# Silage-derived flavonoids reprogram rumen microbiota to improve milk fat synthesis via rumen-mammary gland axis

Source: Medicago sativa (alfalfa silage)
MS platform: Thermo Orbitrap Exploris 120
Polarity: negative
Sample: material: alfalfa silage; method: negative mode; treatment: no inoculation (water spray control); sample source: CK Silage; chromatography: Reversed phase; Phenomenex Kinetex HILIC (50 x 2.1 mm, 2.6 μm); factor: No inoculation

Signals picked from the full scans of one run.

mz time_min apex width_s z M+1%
645.289 3.60 1.1e6 2 - -
300.027 3.60 9.8e5 1 - -
300.180 3.60 7.2e6 3 1 19
331.117 3.60 5.8e6 3 1 23
398.253 3.60 3.6e6 3 - -
284.149 3.60 2.9e6 3 - -
313.128 3.60 2.7e6 4 - -
103.003 3.60 2.5e6 66 - -
625.262 3.60 2.2e6 3 - -
493.114 3.60 2.0e6 3 - -
281.138 3.60 1.9e6 4 - -
456.294 3.60 1.9e6 7 - -
364.995 3.60 1.8e6 4 - -
669.232 3.60 1.6e6 5 - -
597.235 3.60 1.2e6 2 - -
412.209 3.60 1.2e6 3 - -
449.274 3.60 1.2e6 4 - -
445.243 3.60 1.1e6 6 - -
603.275 3.60 1.1e6 3 - -
333.609 3.60 1.1e6 3 - -
431.111 3.60 1.1e6 2 - -
621.099 3.60 1.1e6 1 - -
753.368 3.60 9.6e5 3 - -
517.315 3.60 9.2e5 2 - -
633.215 3.60 9.1e5 2 - -
581.251 3.61 6.7e6 3 2 64
398.712 3.61 4.1e6 4 2 31
1081.496 3.61 3.9e6 2 1 60
551.239 3.61 2.5e6 3 2 62
356.169 3.61 2.2e6 3 - -
397.253 3.61 1.7e6 7 - -
254.095 3.61 1.6e6 90 - -
951.194 3.61 1.3e6 3 - -
270.170 3.61 1.2e6 3 - -
179.107 3.61 1.2e6 3 - -
478.229 3.61 5.5e6 3 2 51
434.221 3.61 4.9e6 3 2 44
606.248 3.61 4.3e6 3 2 79
651.089 3.61 3.2e6 3 1 36
555.162 3.61 2.8e6 2 - -
643.271 3.61 2.6e6 3 1 31
419.216 3.61 2.2e6 4 2 49
340.211 3.61 2.2e6 3 - -
297.039 3.61 1.8e6 8 - -
359.242 3.61 1.7e6 4 - -
839.441 3.61 1.7e6 4 1 51
375.274 3.61 1.5e6 4 - -
342.189 3.61 1.2e6 2 - -
1103.487 3.61 1.0e6 3 - -
328.175 3.62 4.1e6 5 1 20
632.285 3.62 3.8e6 4 2 56
973.499 3.62 3.3e6 3 1 59
443.227 3.62 2.7e6 5 - -
631.106 3.62 2.6e6 2 1 64
335.151 3.62 1.8e6 4 - -
378.045 3.62 1.7e6 2 - -
677.352 3.62 1.6e6 3 - -
441.259 3.62 1.5e6 4 - -
417.248 3.62 1.4e6 14 - -
359.178 3.62 1.3e6 10 - -
125.060 3.62 1.1e6 2 - -
405.200 3.63 4.4e6 4 2 58
664.271 3.63 4.3e6 2 2 79
519.185 3.63 4.3e6 3 1 27
273.133 3.63 4.2e6 3 - -
651.132 3.63 3.1e6 3 1 35
342.154 3.63 2.7e6 4 - -
338.172 3.63 2.3e6 3 - -
485.219 3.63 2.2e6 3 2 66
171.102 3.63 1.7e6 4 - -
259.154 3.63 1.5e6 3 - -
778.292 3.63 1.5e6 2 - -
314.195 3.63 1.5e6 4 - -
376.178 3.63 1.5e6 3 - -
579.207 3.63 1.2e6 2 - -
173.117 3.63 9.9e5 2 - -
377.159 3.63 9.5e5 1 - -
913.440 3.63 9.2e5 4 - -
231.159 3.63 7.3e6 3 1 15
621.077 3.63 3.8e6 2 - -
869.450 3.63 3.3e6 5 1 57
576.238 3.63 2.6e6 3 2 71
361.163 3.63 2.0e6 7 - -
799.299 3.63 1.9e6 2 2 111
234.113 3.63 1.8e6 3 - -
672.268 3.63 1.8e6 3 2 77
987.476 3.63 1.6e6 4 - -
477.081 3.63 1.0e6 3 - -
515.229 3.64 5.7e6 4 2 52
628.261 3.64 5.4e6 3 2 86
1051.486 3.64 5.0e6 2 1 56
211.024 3.64 4.6e6 3 - -
399.273 3.64 3.8e6 4 1 28
469.076 3.64 3.5e6 4 1 27
1067.481 3.64 2.7e6 3 1 55
286.201 3.64 2.3e6 3 - -
756.278 3.64 2.1e6 5 2 98
807.294 3.64 1.8e6 3 - -
584.234 3.64 1.7e6 2 - -
711.262 3.64 1.7e6 1 - -
596.256 3.64 1.4e6 4 - -
540.226 3.64 1.3e6 3 2 59
473.204 3.64 1.1e6 4 - -
811.170 3.64 1.1e6 5 - -
483.305 3.64 9.5e5 3 - -
305.021 3.64 7.5e6 4 1 21
726.268 3.64 7.0e6 2 2 90
391.068 3.64 6.6e6 4 1 31
575.073 3.64 6.3e6 3 1 36
332.039 3.64 6.1e6 4 1 21
209.117 3.64 5.5e6 3 - -
785.154 3.64 5.2e6 4 1 43
401.086 3.64 4.9e6 4 1 27
636.258 3.64 4.5e6 3 2 68
117.034 3.64 3.3e6 3 - -
299.091 3.64 2.4e6 3 - -
334.164 3.64 2.4e6 3 - -
662.125 3.64 2.4e6 2 2 60
427.126 3.64 2.2e6 5 - -
71.260 3.64 1.5e6 2 - -
906.310 3.64 1.5e6 2 2 109
534.175 3.64 1.5e6 1 - -
550.170 3.64 1.5e6 2 - -
343.105 3.64 1.4e6 4 - -
617.091 3.64 1.3e6 3 - -
401.101 3.64 1.2e6 3 - -
448.069 3.64 1.2e6 4 - -
312.086 3.64 1.0e6 3 - -
448.236 3.64 1.0e6 10 - -
492.226 3.64 1.0e6 7 - -
914.810 3.64 9.9e5 2 - -
734.266 3.65 7.3e6 3 2 86
599.240 3.65 6.6e6 3 2 73
779.281 3.65 5.2e6 2 2 63
675.251 3.65 3.8e6 3 2 69
895.393 3.65 3.6e6 22 1 50
404.211 3.65 3.5e6 4 2 42
971.441 3.65 3.2e6 3 1 41
742.262 3.65 3.2e6 2 2 68
617.280 3.65 3.0e6 6 - -
273.039 3.65 2.8e6 3 - -
371.242 3.65 2.3e6 8 - -
572.765 3.65 2.3e6 7 2 62
117.031 3.65 1.9e6 3 - -
670.123 3.65 1.9e6 3 2 81
323.013 3.65 1.6e6 3 - -
620.244 3.65 1.6e6 2 2 75
496.217 3.65 1.4e6 2 - -
770.276 3.65 1.3e6 2 - -
335.133 3.65 1.3e6 5 - -
385.149 3.65 1.0e6 4 - -
490.279 3.65 9.7e5 10 - -
415.065 3.66 6.0e6 5 1 23
321.016 3.66 4.3e6 3 - -
339.143 3.66 3.8e6 4 1 20
683.249 3.66 3.8e6 3 2 108
361.091 3.66 3.5e6 4 - -
343.081 3.66 3.4e6 3 - -
221.081 3.66 1.9e6 3 - -
682.261 3.66 1.7e6 2 - -
548.224 3.66 1.7e6 3 - -
71.261 3.66 1.6e6 2 - -
436.149 3.66 1.5e6 3 - -
726.137 3.66 1.2e6 4 - -
690.258 3.66 6.8e6 3 2 88
399.164 3.66 6.7e6 6 - -
348.034 3.66 6.4e6 3 - -
845.450 3.66 5.7e6 4 1 56
587.081 3.66 3.4e6 3 1 31
499.180 3.66 2.6e6 4 - -
296.128 3.66 2.4e6 3 - -
611.247 3.66 2.2e6 3 1 49
500.223 3.66 1.8e6 3 2 73
257.081 3.66 1.1e6 2 - -
669.179 3.66 1.0e6 3 - -
706.252 3.67 6.4e6 3 2 68
446.220 3.67 6.3e6 3 1 27
225.112 3.67 4.8e6 4 - -
422.222 3.67 3.9e6 4 2 46
553.076 3.67 2.3e6 3 - -
609.233 3.67 1.8e6 4 - -
545.224 3.67 1.7e6 3 - -
701.409 3.67 1.6e6 7 1 55
537.080 3.67 1.5e6 2 - -
373.204 3.67 9.8e5 4 - -
827.440 3.68 6.2e6 6 1 44
725.133 3.68 3.2e6 4 - -
617.781 3.68 2.1e6 6 - -
320.185 3.68 1.8e6 3 - -
530.235 3.68 1.6e6 3 2 54
181.122 3.68 1.5e6 3 - -
907.169 3.68 1.1e6 1 - -
358.222 3.68 1.1e6 4 - -
278.138 3.68 1.1e6 5 - -
593.237 3.68 1.0e6 3 - -
563.229 3.68 5.4e6 3 2 63
387.131 3.68 4.6e6 4 1 18
572.264 3.68 4.0e6 7 - -
327.181 3.68 3.6e6 6 - -
379.174 3.68 1.3e6 3 - -
317.149 3.68 1.1e6 2 - -
311.054 3.68 1.1e6 2 - -
127.076 3.68 1.0e6 3 - -
257.138 3.69 5.1e6 4 - -
362.063 3.69 3.9e6 4 2 37
841.419 3.69 2.2e6 4 1 55
360.180 3.69 1.9e6 3 - -
363.237 3.69 1.7e6 5 - -
331.153 3.69 1.2e6 4 - -
581.289 3.69 1.0e6 6 2 81
406.188 3.69 9.5e5 2 - -
310.058 3.69 4.7e6 3 2 46
621.122 3.69 3.5e6 3 1 44
371.091 3.69 2.6e6 3 - -
463.224 3.69 2.3e6 2 2 51
214.144 3.69 2.1e6 3 - -
312.174 3.69 1.9e6 4 2 35
286.164 3.69 1.5e6 3 - -
401.252 3.69 1.1e6 4 - -
501.196 3.69 1.0e6 3 - -
422.274 3.69 9.9e5 4 - -
305.174 3.70 3.9e6 4 1 21
347.058 3.70 2.8e6 3 - -
356.206 3.70 2.4e6 4 - -
567.173 3.70 2.2e6 5 1 33
359.162 3.70 1.8e6 3 - -
416.264 3.70 1.7e6 5 - -
187.097 3.70 1.6e6 3 - -
386.180 3.70 1.5e6 4 - -
601.263 3.70 1.4e6 4 2 69
610.289 3.70 1.1e6 4 2 66
248.128 3.70 1.0e6 3 - -
271.154 3.71 6.2e6 6 1 16
257.175 3.71 5.5e6 4 1 15
613.263 3.71 5.3e6 3 1 33
484.230 3.71 4.2e6 3 2 64
297.075 3.71 3.9e6 3 1 20
213.112 3.71 3.5e6 3 - -
625.357 3.71 2.9e6 5 1 36
597.269 3.71 2.1e6 3 - -
493.113 3.71 1.3e6 4 - -
330.191 3.71 1.3e6 3 - -
99.008 3.71 1.1e6 12 - -
255.065 3.71 6.6e6 3 1 17
339.179 3.71 5.7e6 5 2 35
667.258 3.71 3.6e6 4 1 41
397.203 3.71 3.2e6 3 2 49
651.409 3.71 2.9e6 3 1 48
500.243 3.71 2.7e6 3 2 63
398.073 3.71 2.6e6 5 2 49
249.148 3.71 2.3e6 4 - -
281.044 3.71 2.0e6 3 - -
537.102 3.71 2.0e6 5 1 33
313.071 3.71 1.4e6 2 - -
406.206 3.71 1.3e6 6 - -
795.953 3.71 1.2e6 2 - -
357.144 3.71 1.1e6 2 - -
458.274 3.71 1.1e6 4 - -
861.437 3.71 9.7e5 2 - -
685.414 3.72 6.9e6 5 1 37
485.074 3.72 5.2e6 4 1 19
197.117 3.72 3.5e6 5 - -
72.827 3.72 3.2e6 1 - -
471.084 3.72 2.6e6 6 - -
386.253 3.72 2.6e6 7 - -
271.096 3.72 2.5e6 3 - -
243.159 3.72 2.4e6 4 - -
409.219 3.72 2.3e6 6 - -
657.290 3.72 2.0e6 4 1 43
796.417 3.72 1.5e6 3 - -
679.367 3.72 1.4e6 4 - -
207.065 3.72 1.3e6 3 - -
341.159 3.72 9.1e5 4 - -
677.422 3.73 6.0e6 3 1 36
587.269 3.73 1.6e6 6 2 62
385.175 3.73 1.2e6 4 - -
344.169 3.73 9.9e5 3 - -
317.030 3.73 9.1e5 3 - -
669.419 3.73 7.1e6 7 1 36
313.201 3.73 5.6e6 5 1 18
72.828 3.73 3.8e6 2 - -
705.383 3.73 2.8e6 2 1 37
383.068 3.73 2.6e6 6 2 40
271.190 3.73 1.9e6 3 - -
425.198 3.73 1.8e6 10 - -
355.248 3.73 1.6e6 3 - -
285.169 3.73 1.6e6 3 - -
459.258 3.73 1.6e6 24 - -
478.092 3.73 1.3e6 5 - -
72.939 3.73 1.2e6 3 - -
81.805 3.73 1.1e6 4 - -
379.186 3.73 1.1e6 4 - -
611.231 3.73 1.1e6 3 - -
412.194 3.73 1.1e6 3 - -
595.285 3.73 1.0e6 6 2 73
727.366 3.73 1.0e6 2 - -
430.280 3.73 9.6e5 4 - -
441.084 3.74 3.5e6 4 1 21
428.263 3.74 3.4e6 4 - -
667.222 3.74 2.9e6 4 1 46
326.066 3.74 2.9e6 3 - -
492.245 3.74 2.6e6 4 - -
471.586 3.74 1.1e6 10 - -
755.325 3.74 1.0e6 2 - -
273.133 3.74 9.9e5 3 - -
259.042 3.74 9.8e5 4 - -
400.268 3.74 9.6e5 4 - -
267.065 3.75 5.3e6 3 1 17
432.074 3.75 3.9e6 4 1 23
340.211 3.75 2.7e6 3 - -
927.498 3.75 2.5e6 3 1 52
259.154 3.75 2.3e6 3 - -
876.473 3.75 1.4e6 3 2 96
769.435 3.75 1.4e6 2 - -
402.247 3.75 1.1e6 5 - -
295.052 3.75 1.1e6 3 - -
159.102 3.75 1.1e6 3 - -
443.246 3.75 9.8e5 7 - -
609.282 3.75 9.1e5 7 - -
287.055 3.75 5.9e6 3 1 16
498.208 3.75 3.6e6 4 1 16
471.238 3.75 2.7e6 4 2 42
388.085 3.75 2.4e6 4 - -
496.192 3.75 2.1e6 4 - -
627.279 3.75 1.7e6 6 - -
373.056 3.75 1.5e6 4 - -
299.091 3.75 1.4e6 3 - -
529.279 3.75 1.3e6 3 - -
481.232 3.75 1.3e6 3 - -
681.143 3.75 1.2e6 3 - -
307.044 3.75 1.2e6 5 - -
333.107 3.75 1.2e6 4 - -
615.278 3.75 1.2e6 2 - -
839.441 3.75 1.1e6 7 - -
522.244 3.75 1.1e6 4 - -
693.355 3.75 1.0e6 4 - -
453.248 3.75 9.6e5 7 - -
653.425 3.76 3.0e6 6 1 37
412.268 3.76 2.2e6 6 - -
447.193 3.76 1.4e6 15 2 62
958.005 3.76 1.2e6 2 - -
941.471 3.76 5.1e6 4 1 56
993.479 3.76 2.7e6 4 1 60
390.191 3.76 2.1e6 3 - -
265.143 3.76 2.0e6 4 - -
492.747 3.76 1.4e6 4 - -
1059.497 3.76 9.8e5 4 - -
695.318 3.76 9.5e5 3 - -
573.290 3.76 9.3e5 3 - -
624.287 3.77 7.3e6 5 2 60
507.250 3.77 7.1e6 4 2 57
295.154 3.77 5.0e6 3 1 14
242.175 3.77 3.1e6 3 - -
949.487 3.77 2.3e6 3 2 104
269.138 3.77 1.9e6 4 - -
281.138 3.77 1.7e6 3 - -
365.160 3.77 1.6e6 4 - -
651.133 3.77 9.6e5 4 - -
398.211 3.78 4.9e6 4 2 42
681.419 3.78 4.6e6 3 1 43
314.196 3.78 4.1e6 3 1 15
434.090 3.78 3.9e6 4 1 22
255.159 3.78 2.9e6 3 - -
956.978 3.78 2.6e6 3 - -
205.122 3.78 2.0e6 3 - -
390.100 3.78 1.5e6 4 - -
657.377 3.78 1.4e6 2 - -
685.484 3.78 1.2e6 2 - -
1009.001 3.78 1.1e6 3 - -
343.081 3.78 6.8e6 3 1 22
964.492 3.78 6.7e6 3 2 108
373.091 3.78 6.6e6 3 1 21
393.240 3.78 5.4e6 3 1 34
269.175 3.78 3.1e6 4 - -
420.259 3.78 2.9e6 3 1 26
112.987 3.78 2.4e6 2 - -
1015.502 3.78 2.2e6 5 1 83
1015.991 3.78 1.6e6 3 2 119
891.965 3.78 1.0e6 5 2 78
649.393 3.79 2.3e6 4 1 48
925.478 3.79 2.2e6 4 1 60
444.259 3.79 2.2e6 5 1 27
415.081 3.79 2.1e6 3 - -
374.195 3.79 1.4e6 3 - -
796.940 3.79 1.3e6 3 - -
927.959 3.79 1.1e6 3 - -
795.414 3.79 4.7e6 3 1 44
357.263 3.79 3.0e6 3 - -
448.235 3.79 2.1e6 3 - -
311.054 3.79 2.1e6 3 - -
1007.454 3.79 1.8e6 3 1 41
388.196 3.79 1.6e6 5 - -
414.219 3.79 1.4e6 5 - -
948.481 3.79 1.3e6 2 2 89
284.091 3.79 1.1e6 3 - -
323.079 3.79 1.0e6 5 - -
361.177 3.80 3.2e6 9 1 22
963.485 3.80 2.7e6 3 2 115
431.263 3.80 2.1e6 8 - -
273.169 3.80 2.1e6 3 - -
